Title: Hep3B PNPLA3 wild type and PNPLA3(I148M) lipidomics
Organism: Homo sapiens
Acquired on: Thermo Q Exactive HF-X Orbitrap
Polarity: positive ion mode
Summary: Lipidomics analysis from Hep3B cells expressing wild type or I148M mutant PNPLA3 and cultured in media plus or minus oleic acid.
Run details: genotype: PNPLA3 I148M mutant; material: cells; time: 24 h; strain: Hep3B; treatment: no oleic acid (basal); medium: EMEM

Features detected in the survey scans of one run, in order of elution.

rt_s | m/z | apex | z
535 | 738.531 | 9.0e5 | 1
535 | 821.532 | 7.0e6 | 1
535 | 844.517 | 1.9e6 | 1
535 | 803.521 | 1.5e6 | -
535 | 883.533 | 1.2e6 | 1
535 | 865.495 | 8.0e5 | 1
535 | 859.482 | 6.1e5 | 1
535 | 638.627 | 6.0e5 | -
537 | 702.506 | 6.5e6 | 1
537 | 900.559 | 4.6e6 | 1
537 | 623.503 | 3.4e6 | 1
537 | 750.563 | 2.7e6 | 1
537 | 878.569 | 2.0e6 | 1
537 | 905.515 | 6.4e5 | 1
537 | 697.525 | 4.8e6 | -
537 | 722.533 | 2.2e6 | -
537 | 782.543 | 9.1e5 | 1
540 | 782.496 | 2.9e6 | 1
540 | 698.529 | 2.0e6 | 1
541 | 683.608 | 2.1e6 | 1
542 | 311.258 | 2.7e6 | 1
543 | 772.548 | 6.9e5 | 1
545 | 657.592 | 4.1e6 | 1
545 | 730.529 | 9.7e5 | -
545 | 639.582 | 9.2e5 | 1
545 | 679.569 | 8.4e5 | 1
546 | 764.544 | 3.9e6 | 1
546 | 747.516 | 1.6e6 | 1
546 | 769.498 | 7.5e5 | 1
546 | 674.619 | 6.8e5 | -
547 | 808.513 | 9.4e5 | -
548 | 888.559 | 1.1e6 | 1
548 | 611.503 | 6.8e5 | 1
550 | 690.506 | 3.3e6 | -
550 | 678.437 | 2.2e6 | 1
550 | 801.523 | 1.6e6 | -
550 | 814.559 | 6.9e5 | 1
551 | 1153.719 | 2.3e6 | 1
551 | 678.561 | 1.5e6 | -
551 | 531.407 | 8.0e5 | -
553 | 716.463 | 3.0e6 | 1
553 | 673.369 | 1.3e6 | -
553 | 683.703 | 1.3e6 | -
553 | 768.476 | 9.9e5 | -
553 | 864.574 | 9.7e5 | 1
553 | 637.624 | 8.6e5 | -
553 | 707.024 | 6.7e5 | -
554 | 750.563 | 3.8e6 | -
554 | 1356.006 | 1.4e6 | 1
554 | 691.510 | 1.3e6 | -
554 | 1413.990 | 9.4e5 | 1
554 | 1379.059 | 6.5e5 | 1
555 | 758.471 | 1.2e6 | 1
555 | 595.472 | 1.1e6 | -
555 | 749.557 | 1.1e6 | -
555 | 801.589 | 8.1e5 | 1
556 | 596.475 | 7.8e5 | -
556 | 696.157 | 7.3e5 | -
557 | 827.537 | 2.1e6 | 1
557 | 751.567 | 1.5e6 | 1
557 | 800.579 | 1.3e6 | -
557 | 822.566 | 6.2e5 | -
559 | 1382.022 | 1.6e6 | 1
559 | 824.579 | 1.6e6 | -
559 | 214.409 | 1.1e6 | -
559 | 659.512 | 9.9e5 | -
559 | 636.459 | 9.3e5 | -
559 | 1441.008 | 6.3e5 | -
560 | 826.535 | 4.4e6 | -
560 | 634.479 | 2.7e6 | 1
560 | 717.525 | 1.6e6 | -
560 | 840.573 | 1.4e6 | 1
560 | 704.658 | 6.3e5 | -
560 | 788.475 | 6.2e5 | -
561 | 742.477 | 3.6e6 | 1
561 | 704.449 | 3.0e6 | -
561 | 748.552 | 2.7e6 | -
561 | 794.492 | 1.2e6 | 1
561 | 1010.662 | 9.8e5 | 1
561 | 710.529 | 8.4e5 | -
562 | 715.510 | 6.6e5 | 2
562 | 1430.018 | 6.3e5 | -
563 | 727.005 | 7.9e5 | -
563 | 862.478 | 7.4e5 | -
564 | 699.084 | 2.3e6 | -
564 | 1408.036 | 2.3e6 | 1
564 | 704.428 | 1.3e6 | -
564 | 705.453 | 1.3e6 | -
564 | 700.078 | 9.7e5 | -
565 | 1466.020 | 2.2e6 | 1
565 | 812.523 | 1.0e6 | 1
565 | 1524.004 | 6.4e5 | 1
565 | 1440.004 | 6.3e5 | -
565 | 883.533 | 3.9e6 | 1
565 | 621.486 | 2.5e6 | 1
565 | 710.022 | 2.4e6 | -
565 | 880.585 | 2.3e6 | 1
565 | 784.488 | 2.1e6 | 1
565 | 724.491 | 1.4e6 | 1
565 | 905.516 | 1.4e6 | 1
565 | 711.035 | 1.0e6 | -
566 | 874.557 | 1.5e6 | -
566 | 816.574 | 1.0e6 | 1
566 | 1410.041 | 9.4e5 | -
566 | 704.865 | 8.1e5 | 1
566 | 704.192 | 6.3e5 | -
568 | 698.556 | 8.3e5 | -
568 | 1492.032 | 6.8e5 | 1
568 | 704.675 | 6.3e5 | -
569 | 926.574 | 8.0e6 | 1
569 | 776.519 | 6.1e6 | 1
569 | 649.518 | 5.1e6 | 1
569 | 909.546 | 2.4e6 | 1
569 | 521.456 | 1.1e6 | -
569 | 704.634 | 9.5e5 | -
569 | 931.528 | 9.1e5 | -
569 | 875.560 | 8.0e5 | -
569 | 704.877 | 6.9e5 | -
569 | 704.407 | 6.9e5 | -
569 | 761.585 | 6.3e5 | -
569 | 814.530 | 6.2e5 | -
570 | 662.475 | 8.0e6 | 1
571 | 792.490 | 9.6e5 | 1
571 | 1458.049 | 8.9e5 | 1
571 | 1456.033 | 6.8e5 | 1
572 | 214.410 | 1.0e6 | -
572 | 729.020 | 6.2e5 | -
573 | 1434.051 | 2.8e6 | 1
573 | 1460.065 | 1.6e6 | -
573 | 888.496 | 7.0e5 | -
573 | 740.013 | 6.9e5 | -
574 | 768.493 | 2.9e6 | -
574 | 774.571 | 1.8e6 | -
574 | 750.506 | 6.0e6 | 1
574 | 337.273 | 1.4e6 | -
574 | 730.636 | 1.2e6 | -
574 | 1484.064 | 1.0e6 | 1
574 | 730.900 | 6.3e5 | -
575 | 677.558 | 3.6e6 | 1
575 | 549.487 | 2.5e6 | 1
575 | 820.509 | 1.2e6 | -
575 | 624.505 | 1.1e6 | -
575 | 708.480 | 6.7e5 | -
575 | 730.180 | 6.6e5 | -
576 | 608.464 | 4.0e6 | 1
576 | 830.498 | 1.6e6 | 1
577 | 571.470 | 1.2e6 | 1
577 | 731.601 | 1.1e6 | -
577 | 773.531 | 8.9e5 | -
577 | 1442.019 | 8.5e5 | 1
578 | 566.418 | 5.3e6 | 1
578 | 730.614 | 2.7e6 | 1
578 | 775.577 | 9.4e5 | -
578 | 752.580 | 8.6e5 | -
578 | 1538.040 | 7.4e5 | 1
578 | 734.473 | 6.3e5 | -
579 | 790.557 | 2.2e6 | 1
579 | 1461.071 | 1.4e6 | 1
579 | 760.583 | 1.1e6 | -
579 | 730.657 | 8.6e5 | -
579 | 1565.062 | 7.2e5 | -
579 | 765.524 | 6.1e5 | -
580 | 852.559 | 6.8e6 | 1
580 | 730.477 | 2.5e6 | 1
580 | 769.497 | 1.6e6 | -
580 | 1418.022 | 1.1e6 | 1
580 | 857.513 | 1.1e6 | 1
581 | 575.503 | 6.4e6 | 1
581 | 547.471 | 2.7e6 | 1
581 | 710.473 | 8.5e5 | -
581 | 784.566 | 8.0e5 | -
581 | 833.573 | 6.8e5 | -
582 | 818.507 | 1.2e6 | 1
582 | 856.511 | 1.1e6 | -
582 | 725.793 | 9.9e5 | -
582 | 737.358 | 9.4e5 | -
582 | 925.269 | 9.0e5 | 1
582 | 774.218 | 8.6e5 | -
583 | 1510.083 | 1.1e6 | 1
583 | 736.547 | 8.0e5 | -
583 | 780.619 | 8.0e5 | -
583 | 724.801 | 2.0e6 | -
583 | 736.339 | 2.0e6 | -
583 | 743.540 | 1.5e6 | -
584 | 766.595 | 1.1e6 | -
584 | 571.461 | 7.8e5 | -
584 | 828.550 | 7.8e5 | -
584 | 1246.789 | 7.0e5 | -
585 | 881.515 | 3.7e6 | 1
585 | 798.562 | 1.6e6 | -
585 | 1589.063 | 1.3e6 | 1
585 | 897.480 | 7.6e5 | -
586 | 788.522 | 3.7e6 | 1
586 | 1597.032 | 2.0e6 | 1
586 | 1040.673 | 2.0e6 | 1
586 | 325.273 | 1.0e6 | -
586 | 1735.083 | 9.3e5 | 1
586 | 708.553 | 8.8e5 | 1
587 | 760.486 | 1.9e6 | 1
587 | 523.472 | 1.0e6 | -
